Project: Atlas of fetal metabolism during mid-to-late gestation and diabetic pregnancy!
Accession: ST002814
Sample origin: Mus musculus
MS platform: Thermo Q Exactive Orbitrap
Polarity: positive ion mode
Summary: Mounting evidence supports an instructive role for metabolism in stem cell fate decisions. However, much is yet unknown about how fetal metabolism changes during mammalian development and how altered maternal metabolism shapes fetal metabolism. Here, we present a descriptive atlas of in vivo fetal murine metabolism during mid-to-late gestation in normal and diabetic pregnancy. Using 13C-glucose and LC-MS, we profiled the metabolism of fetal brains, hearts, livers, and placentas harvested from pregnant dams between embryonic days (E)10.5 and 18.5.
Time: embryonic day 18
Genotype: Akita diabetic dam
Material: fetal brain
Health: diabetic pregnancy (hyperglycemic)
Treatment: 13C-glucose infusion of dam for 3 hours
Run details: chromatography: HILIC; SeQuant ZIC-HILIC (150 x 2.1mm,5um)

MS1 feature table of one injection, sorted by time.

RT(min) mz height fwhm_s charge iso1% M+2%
18.06 414.847 1.4e4 24 - - -
18.06 636.776 1.3e4 14 - - -
18.06 546.790 9.5e3 14 - - -
18.06 440.875 8.7e3 52 - - -
18.06 550.810 5.8e3 24 - - -
18.12 378.877 2.1e4 27 - - -
18.12 444.849 1.5e4 27 - - -
18.12 570.806 1.4e4 24 - - -
18.12 163.075 6.3e3 278 - - -
18.12 484.841 6.2e3 17 - - -
18.12 129.127 6.1e3 214 - - -
18.12 320.902 5.9e3 27 - - -
18.12 112.076 4.6e3 52 - - -
18.17 158.164 9.8e4 75 1 10 -
18.17 212.129 3.3e4 24 - - -
18.17 275.912 7.5e3 27 - - -
18.17 370.232 5.6e3 41 - - -
18.17 287.220 4.8e3 20 - - -
18.23 216.065 2.2e4 48 - - -
18.23 528.852 1.3e4 20 - - -
18.23 517.863 9.3e3 20 - - -
18.23 644.337 9.2e3 17 - - -
18.23 791.788 7.7e3 20 - - -
18.23 664.346 7.0e3 17 - - -
18.23 622.355 7.0e3 14 - - -
18.23 128.947 6.7e3 27 - - -
18.23 770.309 6.6e3 17 - - -
18.23 219.098 5.9e3 27 - - -
18.23 118.005 5.3e3 48 - - -
18.23 135.080 5.0e3 89 - - -
18.29 380.898 1.7e5 34 1 5 -
18.29 340.880 1.6e5 34 - - -
18.29 526.880 1.5e5 34 1 8 5
18.29 632.844 1.3e5 27 1 8 -
18.29 402.880 1.2e5 34 1 5 -
18.29 716.826 1.2e5 27 1 10 -
18.29 800.808 9.3e4 27 1 12 -
18.29 380.872 8.8e4 34 - - -
18.29 570.844 8.1e4 27 - - -
18.29 884.790 7.6e4 27 1 15 -
18.29 446.844 7.3e4 34 - - -
18.29 654.826 7.2e4 27 - - -
18.29 89.107 6.1e4 316 - - -
18.29 674.835 5.6e4 27 - - -
18.29 610.862 5.5e4 34 - - -
18.29 256.058 5.0e4 159 - - -
18.29 758.817 4.7e4 27 1 16 -
18.29 968.772 4.7e4 24 1 16 -
18.29 738.808 4.5e4 27 - - -
18.29 842.799 4.2e4 20 - - -
18.29 663.844 4.1e4 27 - - -
18.29 727.817 4.0e4 27 - - -
18.29 592.825 4.0e4 27 - - -
18.29 685.826 3.9e4 27 - - -
18.29 778.826 3.8e4 27 - - -
18.29 705.835 3.7e4 24 - - -
18.29 822.790 3.7e4 27 - - -
18.29 621.853 3.6e4 27 - - -
18.29 261.120 3.5e4 322 - - -
18.29 508.844 3.5e4 34 - - -
18.29 853.790 3.5e4 20 - - -
18.29 590.853 3.5e4 27 - - -
18.29 926.781 3.4e4 20 - - -
18.29 906.772 3.4e4 27 - - -
18.29 552.808 3.2e4 27 - - -
18.29 212.032 3.0e4 79 - - -
18.29 486.836 2.7e4 27 - - -
18.29 698.790 2.7e4 31 - - -
18.29 789.817 2.6e4 20 - - -
18.29 559.853 2.4e4 24 - - -
18.29 530.828 2.3e4 31 - - -
18.29 579.862 2.1e4 27 - - -
18.29 166.974 2.1e4 83 - - -
18.29 696.817 2.0e4 20 - - -
18.29 979.763 1.9e4 20 - - -
18.29 864.780 1.8e4 20 - - -
18.29 358.891 1.7e4 24 - - -
18.29 873.799 1.7e4 20 - - -
18.29 72.081 1.7e4 330 - - -
18.29 636.791 1.5e4 21 - - -
18.29 405.197 1.5e4 309 - - -
18.29 946.791 1.4e4 27 - - -
18.29 915.791 1.3e4 14 - - -
18.29 707.807 1.2e4 20 - - -
18.29 948.761 1.1e4 17 - - -
18.29 759.319 1.1e4 17 2 66 -
18.29 633.346 1.1e4 14 2 94 -
18.29 801.309 1.1e4 17 2 106 -
18.29 749.797 1.1e4 20 - - -
18.29 928.753 1.1e4 20 - - -
18.29 623.825 1.0e4 17 - - -
18.29 844.770 9.5e3 20 - - -
18.29 885.291 9.5e3 14 2 122 -
18.29 804.755 8.4e3 21 - - -
18.29 927.282 8.3e3 17 - - -
18.29 833.780 8.0e3 17 - - -
18.29 843.300 7.9e3 17 - - -
18.29 604.805 7.4e3 14 - - -
18.29 812.300 6.8e3 14 - - -
18.29 790.318 5.7e3 14 - - -
18.34 358.916 1.1e5 34 - - -
18.34 548.862 1.0e5 31 1 7 -
18.34 486.862 1.0e5 34 - - -
18.34 424.862 8.3e4 34 - - -
18.34 464.880 7.4e4 34 - - -
18.34 212.935 6.9e4 27 - - -
18.34 252.927 6.6e4 34 - - -
18.34 694.844 5.3e4 31 1 10 -
18.34 676.807 4.5e4 27 - - -
18.34 208.938 3.7e4 34 - - -
18.34 811.799 3.6e4 20 - - -
18.34 442.898 3.5e4 34 - - -
18.34 643.835 3.4e4 27 - - -
18.34 142.005 3.4e4 100 - - -
18.34 769.808 3.3e4 24 - - -
18.34 747.826 3.0e4 20 - - -
18.34 601.844 2.9e4 27 - - -
18.34 937.772 2.8e4 20 - - -
18.34 614.809 2.8e4 31 - - -
18.34 128.937 2.8e4 24 - - -
18.34 895.781 2.3e4 20 - - -
18.34 128.958 2.1e4 21 - - -
18.34 228.950 1.9e4 82 - - -
18.34 760.790 1.8e4 27 - - -
18.34 612.835 1.8e4 20 - - -
18.34 128.948 1.8e4 14 - - -
18.34 257.098 1.6e4 34 - - -
18.34 831.808 1.6e4 24 - - -
18.34 780.798 1.6e4 20 - - -
18.34 147.997 1.5e4 24 - - -
18.34 862.809 1.4e4 27 - - -
18.34 665.815 1.4e4 20 - - -
18.34 128.957 1.3e4 27 - - -
18.34 165.011 1.3e4 34 - - -
18.34 168.921 1.3e4 21 - - -
18.34 990.754 1.3e4 20 - - -
18.34 782.771 1.2e4 31 - - -
18.34 917.761 1.1e4 14 - - -
18.34 675.336 1.1e4 20 - - -
18.34 717.327 9.5e3 20 2 130 -
18.34 581.835 9.4e3 17 - - -
18.34 720.771 9.3e3 24 - - -
18.34 539.844 8.9e3 17 - - -
18.34 706.337 8.5e3 17 - - -
18.34 658.771 7.8e3 20 - - -
18.34 314.901 7.0e3 20 - - -
18.34 592.799 6.9e3 24 - - -
18.34 938.275 6.5e3 14 - - -
18.40 106.971 2.0e5 24 - - -
18.40 274.935 1.7e5 27 - - -
18.40 105.042 2.2e4 31 - - -
18.40 104.008 6.2e3 14 - - -
18.40 300.200 5.9e3 207 - - -
18.40 91.054 5.4e3 110 - - -
18.46 128.948 2.0e4 21 - - -
18.46 682.821 1.7e4 17 - - -
18.46 640.830 1.5e4 14 - - -
18.46 735.803 1.4e4 14 - - -
18.46 168.969 1.2e4 31 - - -
18.46 651.821 1.1e4 24 - - -
18.46 143.984 1.1e4 34 - - -
18.46 777.794 1.0e4 21 - - -
18.51 648.818 3.3e4 14 - - -
18.51 732.799 2.9e4 14 - - -
18.51 816.781 2.3e4 14 - - -
18.51 670.799 2.1e4 14 - - -
18.51 713.822 1.4e4 14 - - -
18.51 212.179 7.7e3 24 - - -
18.57 250.890 1.9e5 17 - - -
18.57 312.890 9.4e4 17 - - -
18.57 334.872 9.3e4 14 - - -
18.57 290.882 8.8e4 14 - - -
18.57 396.872 5.2e4 14 - - -
18.57 542.854 5.2e4 17 - - -
18.57 356.854 4.6e4 14 - - -
18.57 564.836 3.1e4 14 - - -
18.57 418.854 3.0e4 17 - - -
18.57 502.836 2.8e4 14 - - -
18.57 396.846 2.7e4 14 - - -
18.57 374.890 2.2e4 14 - - -
18.57 586.817 2.0e4 14 - - -
18.57 268.901 2.0e4 14 - - -
18.57 480.854 2.0e4 14 - - -
18.57 224.911 1.8e4 17 - - -
18.57 710.817 1.4e4 14 - - -
18.57 252.888 1.1e4 14 - - -
18.57 139.029 5.4e3 107 - - -
18.63 306.856 5.5e4 17 - - -
18.63 350.846 5.5e4 17 - - -
18.63 558.828 4.2e4 14 - - -
18.63 412.846 4.0e4 14 - - -
18.63 290.908 3.3e4 17 - - -
18.63 228.909 3.2e4 17 - - -
18.63 186.917 2.8e4 21 - - -
18.63 84.911 1.4e4 31 - - -
18.63 222.916 1.3e4 14 - - -
18.63 308.880 9.5e3 20 - - -
18.69 266.864 1.4e5 21 - - -
18.69 328.864 6.7e4 17 - - -
18.69 366.820 4.5e4 17 - - -
